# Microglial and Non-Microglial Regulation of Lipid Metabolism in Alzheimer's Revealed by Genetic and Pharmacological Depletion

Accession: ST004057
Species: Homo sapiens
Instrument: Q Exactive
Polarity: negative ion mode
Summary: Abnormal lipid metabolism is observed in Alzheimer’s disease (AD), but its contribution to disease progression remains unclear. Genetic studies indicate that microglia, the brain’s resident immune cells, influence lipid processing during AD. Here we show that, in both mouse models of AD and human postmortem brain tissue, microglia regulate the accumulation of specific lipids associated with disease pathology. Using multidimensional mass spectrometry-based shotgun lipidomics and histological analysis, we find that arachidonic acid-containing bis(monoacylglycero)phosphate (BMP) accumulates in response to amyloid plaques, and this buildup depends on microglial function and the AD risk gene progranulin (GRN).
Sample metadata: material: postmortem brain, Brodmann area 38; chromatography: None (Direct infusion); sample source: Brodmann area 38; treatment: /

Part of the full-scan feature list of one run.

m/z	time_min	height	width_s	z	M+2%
851.554	2.21	5.9e4	8	-	-
837.575	2.25	1.0e5	11	-	-
724.981	2.27	2.5e5	17	-	-
859.521	2.27	1.1e5	38	-	-
868.943	2.27	5.8e4	9	-	-
772.542	2.27	5.6e4	8	-	-
760.981	2.28	7.4e4	15	-	-
774.522	2.29	1.1e5	9	-	-
588.274	2.29	9.3e4	23	-	-
765.520	2.29	5.9e4	19	-	-
701.525	2.29	5.4e4	19	-	-
867.587	2.29	1.5e5	16	-	-
712.982	2.29	1.2e5	19	-	-
904.646	2.29	7.4e4	14	-	-
714.996	2.29	6.4e4	12	-	-
756.375	2.29	5.6e4	11	-	-
802.553	2.30	1.5e5	29	-	-
736.434	2.30	5.5e4	29	-	-
851.555	2.30	5.4e4	19	-	-
810.559	2.30	5.3e4	4	-	-
727.501	2.31	1.4e5	31	-	-
776.936	2.31	8.7e4	37	-	-
866.496	2.31	6.2e4	28	-	-
734.966	2.33	5.7e4	22	-	-
822.556	2.33	5.4e4	15	-	-
557.058	2.35	2.2e5	9	-	-
794.540	2.39	4.7e5	28	-	-
832.507	2.39	2.8e5	57	-	-
773.526	2.39	1.9e5	28	-	-
841.571	2.39	1.2e5	37	-	-
565.433	2.39	1.1e5	10	-	-
974.822	2.39	1.1e5	28	-	-
904.646	2.39	8.9e4	19	-	-
921.645	2.39	7.4e4	7	-	-
720.512	2.39	6.6e4	12	-	-
617.365	2.39	5.3e4	24	-	-
995.551	2.40	1.7e5	3	-	-
628.538	2.40	1.2e5	48	-	-
711.472	2.40	9.3e4	14	2	-
570.336	2.40	7.6e4	18	-	-
673.388	2.40	6.8e4	14	-	-
556.299	2.40	5.7e4	7	-	-
938.825	2.41	9.4e4	28	-	-
860.630	2.41	7.4e4	24	-	-
786.559	2.41	5.5e4	13	-	-
988.835	2.42	5.8e4	27	-	-
792.545	2.45	7.6e4	6	-	-
750.493	2.46	1.9e5	27	-	-
786.559	2.46	6.2e4	4	1	-
903.634	2.47	2.4e5	28	-	-
853.571	2.47	9.8e4	22	-	-
740.507	2.47	5.8e4	16	-	-
594.875	2.51	7.1e4	29	-	-
956.559	2.51	5.4e4	87	-	-
678.459	2.56	6.1e4	6	-	-
834.480	2.58	7.9e4	28	-	-
791.549	2.62	9.2e4	33	-	-
560.449	2.62	6.8e4	16	-	-
826.508	2.62	6.7e4	8	-	-
618.373	2.62	5.3e4	40	-	-
902.631	2.63	4.6e5	28	-	-
738.997	2.63	2.7e5	8	-	-
920.642	2.63	1.4e5	14	-	-
711.431	2.63	1.3e5	28	1	-
914.576	2.63	1.1e5	28	-	-
713.304	2.63	1.1e5	9	-	-
878.596	2.63	1.0e5	4	1	-
792.547	2.63	9.5e4	15	1	-
859.524	2.63	8.7e4	10	-	-
795.511	2.63	8.1e4	15	-	-
830.526	2.63	7.9e4	18	-	-
722.464	2.63	7.4e4	6	-	-
905.649	2.63	7.4e4	12	-	-
710.463	2.63	7.3e4	6	-	-
605.867	2.63	6.9e4	6	-	-
786.559	2.63	6.7e4	16	-	-
818.575	2.63	6.6e4	20	-	-
918.654	2.63	6.3e4	15	-	-
691.314	2.63	5.3e4	7	-	-
960.927	2.67	9.0e4	12	-	-
889.571	2.72	5.5e4	10	-	-
742.933	2.76	2.1e5	5	-	-
723.472	2.76	2.0e5	6	-	-
746.506	2.76	1.2e5	9	-	-
759.933	2.76	9.6e4	6	-	-
752.004	2.76	7.4e4	20	-	-
810.555	2.76	6.6e4	6	-	-
970.930	2.76	8.5e4	19	-	-
787.847	2.76	6.8e4	44	-	-
862.610	2.78	6.4e4	6	-	-
720.853	2.81	1.3e5	28	-	-
738.954	2.81	9.5e4	9	-	-
624.948	2.81	8.0e4	18	-	-
710.463	2.89	6.0e4	13	-	-
780.524	2.91	6.9e4	11	-	-
843.587	2.91	6.1e4	22	-	-
841.571	2.92	1.2e5	27	-	-
859.521	2.92	9.4e4	8	-	-
887.602	2.92	8.0e4	22	-	-
608.947	2.92	6.3e4	8	-	-
